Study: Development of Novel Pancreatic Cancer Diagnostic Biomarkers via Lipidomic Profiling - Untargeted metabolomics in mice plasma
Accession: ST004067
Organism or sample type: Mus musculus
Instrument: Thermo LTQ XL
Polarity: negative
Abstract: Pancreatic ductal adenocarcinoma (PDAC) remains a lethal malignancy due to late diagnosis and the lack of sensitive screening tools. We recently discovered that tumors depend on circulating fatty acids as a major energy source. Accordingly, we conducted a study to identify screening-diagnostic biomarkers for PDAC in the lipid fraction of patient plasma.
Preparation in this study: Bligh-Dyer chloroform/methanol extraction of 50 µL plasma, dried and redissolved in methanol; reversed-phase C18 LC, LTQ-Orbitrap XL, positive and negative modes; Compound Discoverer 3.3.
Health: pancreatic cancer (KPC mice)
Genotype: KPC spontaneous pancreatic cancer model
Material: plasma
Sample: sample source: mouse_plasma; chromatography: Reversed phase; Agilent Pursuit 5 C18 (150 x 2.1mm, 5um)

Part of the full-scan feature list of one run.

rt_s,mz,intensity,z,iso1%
338,481.3,8.1e4,-,-
339,445.3,1.0e6,1,27
341,369.3,1.0e5,-,-
341,402.3,8.3e4,-,-
343,433.3,1.7e5,-,-
343,686.5,9.5e4,-,-
343,215.0,9.0e4,-,-
343,676.5,8.1e4,-,-
343,93.5,7.8e4,-,-
344,383.4,1.4e5,-,-
344,397.4,1.1e5,-,-
344,425.4,9.0e4,-,-
344,517.3,7.1e4,-,-
345,885.5,1.2e5,1,53
345,411.4,1.1e5,-,-
345,299.3,6.1e4,-,-
345,285.2,5.7e4,-,-
345,313.3,5.2e4,-,-
346,352.3,1.3e6,1,23
347,355.3,6.2e4,-,-
347,487.3,9.6e5,1,31
348,338.3,1.0e6,1,20
348,473.3,6.7e5,1,29
349,396.3,8.8e4,-,-
349,531.4,1.1e5,-,-
350,215.0,6.8e4,-,-
352,327.3,5.1e4,-,-
353,169.0,1.4e5,-,-
353,250.1,6.7e4,-,-
353,115.5,5.2e4,-,-
353,313.3,5.1e4,-,-
353,139.0,5.0e4,-,-
353,271.2,5.0e4,-,-
353,355.3,4.7e4,-,-
353,341.3,4.7e4,-,-
356,533.3,1.4e5,-,-
357,398.3,2.8e5,1,26
358,719.6,2.1e5,1,45
358,729.6,1.8e5,1,55
359,699.6,9.0e4,1,50
360,243.2,4.3e4,-,-
360,257.2,4.8e4,-,-
361,113.0,1.9e5,-,-
362,249.0,5.9e4,-,-
362,501.3,2.5e5,1,31
363,366.3,3.1e5,1,24
364,643.6,1.9e5,1,43
364,550.4,6.5e4,-,-
365,653.6,1.9e5,1,41
368,229.2,3.9e4,-,-
370,380.4,8.0e5,1,25
370,398.3,5.8e5,1,23
370,515.4,5.2e5,1,35
370,533.3,3.2e5,1,30
371,745.5,4.7e4,-,-
371,414.3,4.1e5,1,27
371,549.3,2.7e5,1,40
371,370.3,1.6e5,-,-
375,173.0,2.6e5,-,-
375,824.5,6.2e4,-,-
375,77.3,2.8e4,-,-
375,175.0,2.7e4,-,-
376,366.3,2.2e5,1,24
376,501.3,2.0e5,1,28
379,115.5,3.7e4,-,-
379,285.2,3.2e4,-,-
379,201.1,2.4e4,-,-
380,299.3,3.2e4,-,-
380,187.1,3.0e4,-,-
380,271.2,3.0e4,-,-
380,397.4,3.4e4,-,-
380,243.2,3.3e4,-,-
381,411.4,3.4e4,-,-
382,774.5,3.5e4,-,-
382,138.0,2.7e4,-,-
384,193.0,3.0e4,-,-
384,239.1,2.8e4,-,-
387,380.4,1.5e6,1,26
387,515.4,1.0e6,1,35
387,336.4,4.0e4,-,-
387,115.5,3.1e4,-,-
387,471.4,3.0e4,-,-
389,744.6,1.9e5,1,47
389,800.5,6.3e4,-,-
393,850.6,4.1e4,-,-
393,138.0,2.8e4,-,-
393,173.1,2.7e4,-,-
393,201.0,2.3e4,-,-
398,826.6,6.9e4,1,51
401,187.0,1.4e5,-,-
401,175.0,8.8e4,-,-
401,250.1,8.0e4,-,-
401,207.0,4.3e4,-,-
401,423.3,3.0e4,-,-
401,138.0,2.4e4,-,-
402,193.0,3.5e4,-,-
402,115.5,2.9e4,-,-
402,77.3,2.7e4,-,-
402,239.1,2.7e4,-,-
402,93.5,2.5e4,-,-
402,77.3,2.5e4,-,-
402,487.4,2.2e4,-,-
402,106.2,2.0e4,-,-
402,160.9,3.2e4,-,-
402,153.0,2.2e4,-,-
403,669.6,1.9e4,-,-
403,299.3,1.7e4,-,-
405,747.6,1.1e5,1,43
405,115.5,2.3e4,-,-
405,285.2,1.7e4,-,-
409,138.0,1.8e4,-,-
410,425.4,1.6e4,-,-
410,103.0,1.6e5,-,-
410,207.0,2.9e4,-,-
410,153.0,2.6e4,-,-
411,850.6,5.3e4,1,46
411,513.3,3.4e4,-,-
411,539.3,2.1e4,-,-
413,762.5,3.9e4,-,-
414,356.3,3.2e4,-,-
417,582.5,1.9e5,1,39
417,536.5,2.1e4,-,-
419,826.6,7.2e4,1,40
422,111.0,5.8e4,-,-
426,802.6,7.8e4,1,42
429,439.4,1.1e4,-,-
430,714.5,2.6e4,-,-
430,257.2,1.2e4,-,-
430,271.2,1.2e4,-,-
432,451.3,1.2e4,-,-
435,829.6,2.9e4,-,-
436,187.0,1.2e5,-,-
437,175.0,1.2e5,-,-
438,103.0,1.6e5,-,-
438,193.0,6.6e4,-,-
439,138.0,5.9e4,-,-
440,521.3,1.3e5,-,-
440,369.3,6.7e4,-,-
442,113.0,3.5e5,-,-
442,115.5,1.9e5,-,-
442,146.2,1.6e5,-,-
442,411.4,1.5e5,-,-
442,93.5,1.1e5,-,-
443,409.4,9.2e4,-,-
444,469.3,9.2e5,1,26
444,495.3,7.1e5,1,32
444,722.5,5.6e5,1,44
444,299.3,1.7e5,-,-
444,327.3,1.5e5,-,-
444,285.2,1.5e5,-,-
444,313.3,1.5e5,-,-
444,257.2,1.3e5,-,-
444,271.2,1.2e5,-,-
444,243.2,1.2e5,-,-
444,423.4,1.1e5,-,-
444,439.4,1.1e5,-,-
444,229.2,1.1e5,-,-
444,355.3,1.1e5,-,-
444,453.4,1.0e5,-,-
444,369.3,9.5e4,-,-
445,215.0,1.1e5,-,-
445,383.4,8.5e4,-,-
445,341.3,1.1e5,-,-
445,425.4,7.9e4,-,-
446,515.4,2.3e5,-,-
447,193.0,9.4e4,-,-
447,160.9,7.6e4,-,-
448,173.0,4.4e5,-,-
454,669.6,2.3e4,-,-
455,812.6,2.7e4,-,-
456,816.6,3.4e4,-,-
460,171.0,1.5e4,-,-
461,778.6,4.2e4,1,48
469,804.6,8.2e4,1,50
470,103.0,1.7e5,-,-
470,175.0,8.9e4,-,-
470,207.0,3.9e4,-,-
471,145.0,1.7e4,-,-
472,495.3,1.6e4,-,-
476,572.4,2.6e4,-,-
477,854.6,4.9e4,1,51
478,766.5,2.4e4,-,-
488,742.5,2.2e4,-,-
488,153.0,1.8e4,-,-
488,138.0,1.8e4,-,-
490,145.0,1.4e4,-,-
491,187.0,1.2e5,-,-
494,115.5,2.2e4,-,-
494,115.5,1.9e4,-,-
495,830.6,8.0e4,1,46
495,160.9,3.6e4,-,-
495,201.0,2.5e4,-,-
499,199.0,2.8e4,-,-
499,219.0,2.0e4,-,-
503,115.5,3.2e4,-,-
503,249.0,2.2e4,-,-
503,131.1,2.2e4,-,-
503,155.0,2.1e4,-,-
504,187.1,3.1e4,-,-
504,139.0,2.2e4,-,-
